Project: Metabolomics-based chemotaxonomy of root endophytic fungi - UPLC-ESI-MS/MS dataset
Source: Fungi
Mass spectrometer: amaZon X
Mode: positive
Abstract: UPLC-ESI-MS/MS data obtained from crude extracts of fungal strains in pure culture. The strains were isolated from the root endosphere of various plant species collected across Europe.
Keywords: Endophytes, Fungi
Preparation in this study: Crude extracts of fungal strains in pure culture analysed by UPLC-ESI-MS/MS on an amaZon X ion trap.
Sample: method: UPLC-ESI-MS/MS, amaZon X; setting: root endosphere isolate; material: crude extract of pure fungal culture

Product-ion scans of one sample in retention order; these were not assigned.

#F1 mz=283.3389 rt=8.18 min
mz:135.1736 int:0.03
mz:177.0515 int:0.04
mz:189.0229 int:0.09
mz:191.0797 int:0.13
mz:199.0462 int:0.03
mz:203.0807 int:0.04
mz:213.0970 int:0.19
mz:214.0690 int:0.03
mz:215.1103 int:0.08
mz:225.0413 int:0.03
mz:227.0366 int:0.14
mz:228.0681 int:0.04
mz:237.1453 int:0.03
mz:239.1253 int:0.09
mz:241.0251 int:0.29
mz:242.1624 int:0.04
mz:243.1042 int:0.04
mz:247.2120 int:0.11
mz:255.1003 int:0.25
mz:265.0943 int:1.00
mz:266.0502 int:0.05
mz:267.0956 int:0.03

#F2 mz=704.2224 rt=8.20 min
mz:363.0847 int:0.07
mz:372.0384 int:0.07
mz:373.0731 int:0.06
mz:381.9899 int:0.08
mz:383.1324 int:0.05
mz:384.0882 int:0.13
mz:617.0662 int:0.07
mz:640.0597 int:0.11
mz:641.1014 int:0.06
mz:642.1248 int:0.08
mz:658.0880 int:0.11
mz:659.0739 int:0.08
mz:660.1322 int:0.23
mz:661.2339 int:0.12
mz:668.1876 int:0.09
mz:669.1578 int:0.08
mz:684.1720 int:0.70
mz:685.1400 int:0.44
mz:686.1312 int:1.00
mz:687.1172 int:0.45
mz:692.0563 int:0.11
mz:702.2107 int:0.05

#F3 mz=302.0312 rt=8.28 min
mz:163.0768 int:0.04
mz:177.0697 int:0.02
mz:187.0700 int:0.04
mz:189.1069 int:0.03
mz:191.0578 int:0.02
mz:201.1057 int:0.02
mz:203.0604 int:0.02
mz:214.9977 int:0.04
mz:217.0640 int:0.15
mz:218.0742 int:0.02
mz:227.1234 int:0.03
mz:229.0833 int:0.03
mz:231.0849 int:0.02
mz:241.1170 int:0.04
mz:243.0833 int:0.03
mz:255.0886 int:0.05
mz:257.1356 int:0.04
mz:265.1016 int:0.14
mz:266.1193 int:0.03
mz:283.1193 int:1.00
mz:284.1157 int:0.18
mz:285.0867 int:0.04

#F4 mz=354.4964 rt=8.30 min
mz:126.1071 int:0.09
mz:144.0264 int:0.11
mz:169.1160 int:0.11
mz:199.1494 int:0.09
mz:211.1430 int:0.42
mz:212.1270 int:0.10
mz:225.0803 int:0.06
mz:251.1323 int:0.20
mz:279.1360 int:0.09
mz:280.2054 int:0.08
mz:281.1403 int:0.12
mz:282.1630 int:0.09
mz:292.2534 int:0.07
mz:294.1049 int:0.07
mz:295.1437 int:0.12
mz:306.1577 int:0.07
mz:308.1312 int:0.08
mz:318.1589 int:0.09
mz:324.1801 int:0.57
mz:325.1728 int:0.09
mz:336.1766 int:1.00
mz:337.1362 int:0.27

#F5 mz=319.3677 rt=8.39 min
mz:137.1279 int:0.02
mz:187.0948 int:0.02
mz:189.0510 int:0.02
mz:193.0249 int:0.03
mz:203.0860 int:0.05
mz:205.0235 int:0.22
mz:217.0520 int:0.10
mz:219.1574 int:0.02
mz:231.0180 int:0.33
mz:232.0427 int:0.03
mz:233.1208 int:0.03
mz:238.9834 int:0.02
mz:241.1346 int:0.02
mz:249.0392 int:0.10
mz:255.1348 int:0.05
mz:257.1468 int:0.09
mz:265.1350 int:0.12
mz:267.0511 int:0.16
mz:283.0828 int:0.88
mz:284.1105 int:0.25
mz:301.1159 int:1.00
mz:302.1556 int:0.15

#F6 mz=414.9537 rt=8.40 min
mz:115.1336 int:0.04
mz:117.1377 int:0.04
mz:119.1239 int:1.00
mz:120.1315 int:0.06
mz:127.0454 int:0.09
mz:133.1048 int:0.18
mz:145.0300 int:0.02
mz:151.0926 int:0.03
mz:187.0989 int:0.02
mz:217.0376 int:0.01
mz:247.0251 int:0.08
mz:251.1316 int:0.05
mz:259.0219 int:0.05
mz:277.0786 int:0.13
mz:279.0744 int:0.07
mz:295.0471 int:0.36
mz:296.0411 int:0.02
mz:374.0005 int:0.01
mz:377.1317 int:0.02
mz:378.1808 int:0.01
mz:395.2294 int:0.02
mz:397.1122 int:0.17

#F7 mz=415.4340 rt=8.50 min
mz:115.0780 int:0.05
mz:117.1555 int:0.04
mz:119.0962 int:1.00
mz:120.1521 int:0.14
mz:120.9903 int:0.02
mz:127.0121 int:0.05
mz:133.1010 int:0.15
mz:144.9596 int:0.03
mz:151.0528 int:0.04
mz:187.0531 int:0.03
mz:227.8441 int:0.03
mz:247.0110 int:0.15
mz:251.1998 int:0.02
mz:259.0487 int:0.10
mz:277.0750 int:0.17
mz:279.1435 int:0.10
mz:280.0964 int:0.03
mz:295.0412 int:0.48
mz:301.0841 int:0.02
mz:365.3343 int:0.02
mz:397.2933 int:0.16
mz:398.1924 int:0.02

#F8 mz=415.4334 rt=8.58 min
mz:117.1595 int:0.02
mz:119.1250 int:1.00
mz:120.1174 int:0.08
mz:127.0548 int:0.06
mz:133.1127 int:0.16
mz:134.1097 int:0.01
mz:145.0321 int:0.03
mz:151.1279 int:0.03
mz:186.9043 int:0.02
mz:199.0673 int:0.01
mz:217.0611 int:0.01
mz:246.9937 int:0.05
mz:251.1158 int:0.02
mz:259.0269 int:0.05
mz:277.0189 int:0.13
mz:277.9033 int:0.01
mz:279.0729 int:0.09
mz:280.0813 int:0.03
mz:295.0468 int:0.37
mz:296.0477 int:0.03
mz:397.1478 int:0.14
mz:398.1480 int:0.06

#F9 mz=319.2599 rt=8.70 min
mz:149.0044 int:0.01
mz:161.0810 int:0.01
mz:187.1209 int:0.05
mz:189.1105 int:0.02
mz:201.0760 int:0.02
mz:203.0490 int:0.02
mz:205.0610 int:0.06
mz:217.0792 int:0.07
mz:231.0252 int:0.30
mz:232.0411 int:0.04
mz:241.0826 int:0.02
mz:249.0483 int:0.07
mz:255.1117 int:0.04
mz:257.1440 int:0.07
mz:265.0692 int:0.09
mz:267.0504 int:0.15
mz:268.2097 int:0.02
mz:275.2022 int:0.02
mz:283.0954 int:0.81
mz:284.0919 int:0.15
mz:301.0987 int:1.00
mz:302.0966 int:0.15

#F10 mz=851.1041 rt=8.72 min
mz:437.1519 int:1.00
mz:664.9973 int:0.06
mz:683.0349 int:0.07
mz:690.1338 int:0.21
mz:706.5291 int:0.12
mz:715.1449 int:0.08
mz:756.9448 int:0.08
mz:792.5709 int:0.06
mz:803.1454 int:0.06
mz:805.2003 int:0.08
mz:805.6510 int:0.07
mz:805.8638 int:0.09
mz:819.0384 int:0.06
mz:820.8476 int:0.07
mz:825.9847 int:0.08
mz:828.7777 int:0.09
mz:831.1446 int:0.26
mz:832.2630 int:0.18
mz:832.9036 int:0.15
mz:833.2583 int:0.19
mz:834.2874 int:0.11
mz:839.4925 int:0.08

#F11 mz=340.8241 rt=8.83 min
mz:136.9523 int:0.01
mz:152.9277 int:0.01
mz:155.1012 int:0.06
mz:182.0530 int:0.03
mz:184.0946 int:0.02
mz:187.2054 int:0.05
mz:198.0217 int:0.02
mz:200.1742 int:1.00
mz:201.1187 int:0.11
mz:247.1467 int:0.01
mz:251.0734 int:0.01
mz:269.1048 int:0.03
mz:284.1469 int:0.01
mz:285.1685 int:0.02
mz:293.7390 int:0.02
mz:295.8036 int:0.01
mz:302.9591 int:0.01
mz:303.2863 int:0.01
mz:313.1152 int:0.02
mz:321.2487 int:0.03
mz:322.2937 int:0.03
mz:332.0851 int:0.02

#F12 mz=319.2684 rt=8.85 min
mz:169.0201 int:0.02
mz:187.0871 int:0.03
mz:189.0795 int:0.02
mz:201.0584 int:0.02
mz:203.0912 int:0.03
mz:205.0179 int:0.03
mz:217.0585 int:0.10
mz:231.0727 int:0.30
mz:232.0354 int:0.05
mz:249.0296 int:0.09
mz:255.0708 int:0.04
mz:257.1760 int:0.09
mz:258.1822 int:0.03
mz:265.0541 int:0.08
mz:266.0966 int:0.02
mz:267.0787 int:0.19
mz:268.0682 int:0.02
mz:283.1075 int:0.81
mz:284.1560 int:0.15
mz:300.2578 int:0.06
mz:301.0925 int:1.00
mz:302.1242 int:0.15

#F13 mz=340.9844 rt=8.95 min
mz:137.1325 int:0.07
mz:155.1223 int:0.15
mz:156.1756 int:0.02
mz:175.2076 int:0.02
mz:186.2299 int:1.00
mz:187.2338 int:0.04
mz:198.2321 int:0.03
mz:200.1920 int:0.40
mz:206.0899 int:0.02
mz:213.2718 int:0.01
mz:214.9277 int:0.01
mz:219.1469 int:0.01
mz:241.1158 int:0.02
mz:268.0553 int:0.02
mz:282.2754 int:0.02
mz:293.8190 int:0.05
mz:295.8798 int:0.02
mz:296.3489 int:0.02
mz:321.1807 int:0.02
mz:323.0563 int:0.04
mz:324.1791 int:0.02
mz:325.8347 int:0.02

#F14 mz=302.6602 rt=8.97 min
mz:149.1351 int:0.03
mz:169.0226 int:0.03
mz:177.0553 int:0.03
mz:187.0854 int:0.04
mz:189.0529 int:0.10
mz:193.0451 int:0.04
mz:201.0702 int:0.03
mz:203.0740 int:0.05
mz:215.0632 int:0.11
mz:217.0618 int:0.14
mz:229.0433 int:0.05
mz:233.0613 int:0.08
mz:243.0671 int:0.04
mz:247.0951 int:0.05
mz:255.1440 int:0.04
mz:257.1230 int:0.09
mz:259.1140 int:0.19
mz:265.1341 int:0.09
mz:267.0720 int:0.05
mz:283.0929 int:1.00
mz:284.1098 int:0.25
mz:285.1276 int:0.31

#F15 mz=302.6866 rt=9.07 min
mz:165.0361 int:0.02
mz:177.0035 int:0.01
mz:187.0804 int:0.03
mz:215.0789 int:0.04
mz:217.0524 int:0.13
mz:218.0402 int:0.02
mz:227.0279 int:0.02
mz:231.0255 int:0.02
mz:233.0616 int:0.01
mz:241.1065 int:0.02
mz:245.0312 int:0.02
mz:255.0907 int:0.04
mz:256.0251 int:0.01
mz:257.1109 int:0.04
mz:265.1059 int:0.09
mz:266.0694 int:0.01
mz:267.1133 int:0.01
mz:283.1121 int:1.00
mz:284.1075 int:0.17
mz:285.0632 int:0.07
mz:301.1195 int:0.01

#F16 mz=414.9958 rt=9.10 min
mz:119.1299 int:0.30
mz:120.1537 int:0.02
mz:127.0451 int:0.03
mz:133.1156 int:0.06
mz:151.0796 int:0.03
mz:277.0616 int:0.03
mz:279.1286 int:0.04
mz:295.0578 int:0.13
mz:296.0540 int:0.02
mz:309.1276 int:0.02
mz:339.1423 int:0.03
mz:343.1180 int:0.02
mz:368.1049 int:0.03
mz:369.3378 int:0.03
mz:377.1716 int:0.18
mz:378.1692 int:0.05
mz:384.7411 int:0.02
mz:391.0233 int:0.02
mz:395.1678 int:1.00
mz:396.1434 int:0.27
mz:397.2170 int:0.11
mz:398.2929 int:0.04

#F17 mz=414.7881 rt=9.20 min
mz:119.1181 int:0.20
mz:133.1337 int:0.03
mz:150.9974 int:0.02
mz:259.0584 int:0.02
mz:277.0734 int:0.02
mz:279.0663 int:0.04
mz:281.1017 int:0.02
mz:295.0793 int:0.08
mz:310.2729 int:0.02
mz:311.1014 int:0.01
mz:313.0893 int:0.03
mz:326.0459 int:0.03
mz:343.1467 int:0.02
mz:351.1245 int:0.02
mz:369.3453 int:0.02
mz:377.2023 int:0.32
mz:378.2053 int:0.07
mz:379.2690 int:0.02
mz:395.2034 int:1.00
mz:396.2126 int:0.24
mz:397.1912 int:0.11
mz:398.1281 int:0.02

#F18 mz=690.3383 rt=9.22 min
mz:336.9705 int:0.03
mz:354.0186 int:0.03
mz:372.0977 int:0.06
mz:373.0569 int:0.14
mz:373.9491 int:0.03
mz:551.0383 int:0.02
mz:602.0309 int:0.07
mz:628.1375 int:0.05
mz:629.0715 int:0.05
mz:644.1974 int:0.02
mz:648.0757 int:0.03
mz:649.0806 int:0.02
mz:650.0781 int:0.02
mz:653.2070 int:0.03
mz:654.0807 int:0.19
mz:655.1253 int:0.10
mz:656.1995 int:0.02
mz:670.1002 int:0.10
mz:671.1833 int:0.11
mz:672.1161 int:1.00
mz:673.0960 int:0.38
mz:674.1256 int:0.07

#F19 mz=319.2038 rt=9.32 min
mz:187.0826 int:0.03
mz:189.0664 int:0.02
mz:203.0846 int:0.03
mz:205.0270 int:0.04
mz:217.0634 int:0.08
mz:231.0453 int:0.27
mz:232.0476 int:0.05
mz:233.1611 int:0.02
mz:249.0787 int:0.08
mz:255.1008 int:0.02
mz:257.0899 int:0.11
mz:258.1107 int:0.02
mz:265.0612 int:0.07
mz:266.0975 int:0.02
mz:267.0351 int:0.15
mz:268.0367 int:0.03
mz:283.1020 int:0.73
mz:284.0920 int:0.14
mz:299.1799 int:0.02
mz:300.1668 int:0.03
mz:301.1305 int:1.00
mz:302.1089 int:0.15

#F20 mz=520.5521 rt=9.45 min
mz:184.0587 int:1.00
mz:185.1079 int:0.06
mz:186.0589 int:0.02
mz:352.9905 int:0.01
mz:458.3062 int:0.01
mz:462.4937 int:0.01
mz:483.3654 int:0.01
mz:489.1783 int:0.01
mz:502.2981 int:0.96
mz:503.2486 int:0.28
mz:504.3317 int:0.04
mz:512.5843 int:0.02

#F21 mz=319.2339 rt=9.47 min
mz:187.1278 int:0.07
mz:188.9897 int:0.03
mz:203.0291 int:0.03
mz:205.0450 int:0.10
mz:215.0581 int:0.03
mz:217.0590 int:0.10
mz:218.9839 int:0.02
mz:231.0507 int:0.31
mz:232.0761 int:0.05
mz:249.0316 int:0.07
mz:255.1067 int:0.05
mz:257.1283 int:0.09
mz:265.1202 int:0.06
mz:267.0757 int:0.18
mz:267.9639 int:0.02
mz:275.1212 int:0.04
mz:283.0883 int:0.87
mz:284.1007 int:0.17
mz:300.1144 int:0.03
mz:301.1167 int:1.00
mz:302.0861 int:0.17
mz:317.2652 int:0.03

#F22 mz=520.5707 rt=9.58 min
mz:184.0682 int:0.40
mz:185.0295 int:0.02
mz:190.1467 int:0.02
mz:429.1950 int:0.01
mz:430.8985 int:0.01
mz:433.3163 int:0.01
mz:452.5534 int:0.01
mz:455.9331 int:0.01
mz:457.0897 int:0.01
mz:472.9550 int:0.01
mz:474.4323 int:0.01
mz:480.7629 int:0.01
mz:485.1904 int:0.01
mz:488.1547 int:0.02
mz:493.0391 int:0.01
mz:497.3224 int:0.01
mz:500.0049 int:0.01
mz:500.3212 int:0.02
mz:501.1740 int:0.02
mz:502.3345 int:1.00
mz:503.2815 int:0.36
mz:504.1944 int:0.06

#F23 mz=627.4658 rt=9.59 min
mz:223.1585 int:0.03
mz:255.1735 int:0.03
mz:273.1304 int:0.08
mz:283.1122 int:0.13
mz:291.1281 int:0.09
mz:292.1337 int:0.03
mz:301.0973 int:0.22
mz:302.0587 int:0.02
mz:313.0976 int:0.02
mz:319.1182 int:0.14
mz:320.1089 int:0.03
mz:331.1038 int:0.06
mz:457.1222 int:0.03
mz:555.2041 int:0.03
mz:573.2284 int:0.10
mz:574.1899 int:0.04
mz:591.2084 int:0.32
mz:591.8885 int:0.02
mz:592.1868 int:0.09
mz:593.2635 int:0.04
mz:609.1855 int:1.00
mz:610.1582 int:0.38

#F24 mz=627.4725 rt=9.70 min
mz:283.0460 int:0.07
mz:291.1649 int:0.17
mz:301.1468 int:0.18
mz:302.1570 int:0.06
mz:319.1954 int:0.13
mz:331.1016 int:0.07
mz:349.1313 int:0.08
mz:350.1675 int:0.05
mz:419.0636 int:0.04
mz:541.1445 int:0.08
mz:555.2196 int:0.06
mz:573.1909 int:0.11
mz:582.1371 int:0.04
mz:591.1974 int:0.31
mz:592.2394 int:0.12
mz:593.3135 int:0.10
mz:597.1931 int:0.06
mz:598.1766 int:0.10
mz:608.2048 int:0.13
mz:609.1863 int:1.00
mz:610.1935 int:0.39
mz:611.1694 int:0.22

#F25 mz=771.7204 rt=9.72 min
mz:511.1906 int:0.05
mz:512.1881 int:0.02
mz:537.1976 int:0.03
mz:567.2736 int:0.09
mz:568.2540 int:0.04
mz:569.2184 int:0.07
mz:579.2204 int:0.05
mz:583.2392 int:0.03
mz:595.1726 int:0.06
mz:596.2394 int:0.03
mz:597.1903 int:0.17
mz:598.1753 int:0.03
mz:711.3582 int:0.10
mz:712.3513 int:0.11
mz:713.3353 int:0.05
mz:723.2934 int:0.06
mz:741.3582 int:1.00
mz:742.3489 int:0.58
mz:743.3682 int:0.14
mz:753.3583 int:0.39
mz:754.3099 int:0.15
mz:755.2866 int:0.05

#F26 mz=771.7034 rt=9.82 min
mz:541.2389 int:0.05
mz:565.2201 int:0.04
mz:566.1877 int:0.03
mz:567.1554 int:0.09
mz:567.3214 int:0.04
mz:568.2369 int:0.04
mz:569.2441 int:0.03
mz:579.2643 int:0.03
mz:580.2064 int:0.03
mz:595.2469 int:0.07
mz:597.2211 int:0.18
mz:598.2297 int:0.06
mz:711.3417 int:0.11
mz:712.3741 int:0.09
mz:723.3455 int:0.09
mz:724.1891 int:0.03
mz:741.3754 int:1.00
mz:742.3728 int:0.39
mz:743.3124 int:0.11
mz:751.2354 int:0.05
mz:753.3542 int:0.43
mz:754.3284 int:0.18

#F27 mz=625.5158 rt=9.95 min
mz:271.1536 int:0.05
mz:273.1276 int:0.02
mz:287.1526 int:0.03
mz:289.0756 int:0.12
mz:303.1101 int:0.02
mz:331.1159 int:0.02
mz:359.2059 int:0.03
mz:375.1939 int:0.10
mz:376.2499 int:0.03
mz:391.1644 int:0.04
mz:513.1884 int:0.09
mz:514.2105 int:0.02
mz:515.1776 int:0.02
mz:553.1782 int:0.05
mz:554.2340 int:0.02
mz:555.1548 int:0.01
mz:560.5843 int:0.02
mz:589.2065 int:0.10
mz:590.1550 int:0.02
mz:607.1898 int:1.00
mz:608.1573 int:0.32
mz:609.1794 int:0.09

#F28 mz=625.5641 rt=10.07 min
mz:271.1273 int:0.05
mz:289.1301 int:0.06
mz:301.1900 int:0.03
mz:302.0583 int:0.04
mz:360.0902 int:0.03
mz:375.2138 int:0.04
mz:419.1750 int:0.04
mz:513.1724 int:0.03
mz:514.1678 int:0.03
mz:553.0671 int:0.03
mz:570.8729 int:0.04
mz:577.8290 int:0.05
mz:579.2233 int:0.03
mz:580.0243 int:0.04
mz:589.1949 int:0.08
mz:590.1342 int:0.05
mz:598.4569 int:0.04
mz:606.1100 int:0.05
mz:606.3279 int:0.04
mz:607.1912 int:1.00
mz:608.1484 int:0.40
mz:609.1055 int:0.13

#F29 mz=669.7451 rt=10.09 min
mz:238.1006 int:0.57
mz:315.2196 int:0.47
mz:331.0947 int:0.40
mz:353.1152 int:0.48
mz:360.1302 int:0.51
mz:361.1298 int:0.42
mz:363.1603 int:0.35
mz:419.3318 int:0.42
mz:445.2596 int:1.00
mz:455.0887 int:0.25
mz:523.0586 int:0.39
mz:537.0706 int:0.26
mz:557.2319 int:0.62
mz:558.2176 int:0.26
mz:597.1703 int:0.54
mz:598.2516 int:0.34
mz:646.2633 int:0.26
mz:646.9913 int:0.28
mz:650.1126 int:0.73
mz:650.7229 int:0.32
mz:651.1033 int:0.67
mz:658.6084 int:0.25

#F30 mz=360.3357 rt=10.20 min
mz:130.1221 int:0.03
mz:156.0800 int:0.02
mz:163.1537 int:0.01
mz:170.0863 int:0.04
mz:175.1786 int:0.16
mz:176.1533 int:0.03
mz:177.1804 int:0.10
mz:178.1759 int:0.02
mz:186.0938 int:0.06
mz:189.1543 int:0.02
mz:203.1959 int:0.01
mz:205.1510 int:0.04
mz:231.1794 int:0.01
mz:288.1295 int:0.03
mz:290.0895 int:0.02
mz:300.1476 int:0.01
mz:314.1969 int:0.02
mz:332.2181 int:0.37
mz:333.2262 int:0.08
mz:342.1544 int:1.00
mz:343.1719 int:0.21
mz:344.2367 int:0.02
